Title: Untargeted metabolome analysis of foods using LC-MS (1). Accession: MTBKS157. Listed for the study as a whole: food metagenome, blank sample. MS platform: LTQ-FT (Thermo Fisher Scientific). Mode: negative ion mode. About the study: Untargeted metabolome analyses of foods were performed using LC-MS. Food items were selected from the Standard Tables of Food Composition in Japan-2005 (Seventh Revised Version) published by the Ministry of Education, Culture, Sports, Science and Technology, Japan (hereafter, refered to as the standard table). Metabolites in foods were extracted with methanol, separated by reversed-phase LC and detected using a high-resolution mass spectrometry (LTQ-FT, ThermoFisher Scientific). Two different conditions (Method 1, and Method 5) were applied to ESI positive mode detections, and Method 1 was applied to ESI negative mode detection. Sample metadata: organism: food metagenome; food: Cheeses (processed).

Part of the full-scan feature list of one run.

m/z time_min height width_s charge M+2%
530.294 9.02 1.2e5 30 1 1
459.257 9.02 2.7e4 27 1 1
644.337 9.02 2.6e4 31 1 4
885.506 9.65 2.9e4 45 1 9
1138.663 10.14 4.1e4 34 1 19
653.123 10.40 3.1e4 19 1 -
585.136 10.40 3.0e4 17 1 -
485.036 10.44 9.1e4 26 - -
789.098 10.44 7.5e4 19 1 -
721.110 10.44 5.9e4 19 1 -
486.818 10.44 3.7e4 30 - -
418.831 10.44 3.6e4 28 - -
790.881 10.44 2.8e4 19 - -
553.023 10.48 1.5e5 21 1 -
857.086 10.48 7.9e4 16 1 -
554.806 10.48 3.6e4 31 - -
858.869 10.48 2.9e4 21 - -
632.924 10.48 2.6e4 33 - -
925.074 10.51 7.4e4 19 1 -
993.061 10.51 7.0e4 18 1 -
622.793 10.51 4.7e4 33 - -
926.856 10.51 2.6e4 21 - -
417.048 10.54 5.2e4 28 - -
1061.049 10.54 5.0e4 18 1 -
1129.037 10.54 3.5e4 16 1 -
878.945 10.57 3.2e4 19 1 -
790.980 10.57 3.0e4 19 - -
768.899 10.57 2.6e4 23 - -
858.967 10.60 4.2e4 14 - -
742.970 10.60 3.7e4 29 1 -
674.982 10.60 3.7e4 21 - -
810.957 10.60 3.6e4 31 1 -
606.995 10.60 3.1e4 23 - -
552.454 10.60 2.8e4 17 - -
1197.026 10.60 2.7e4 16 1 -
1028.936 10.64 1.6e5 26 1 -
1096.924 10.64 9.2e4 25 1 -
808.916 10.64 7.1e4 28 1 -
978.887 10.64 6.1e4 28 - -
740.929 10.64 5.8e4 30 1 -
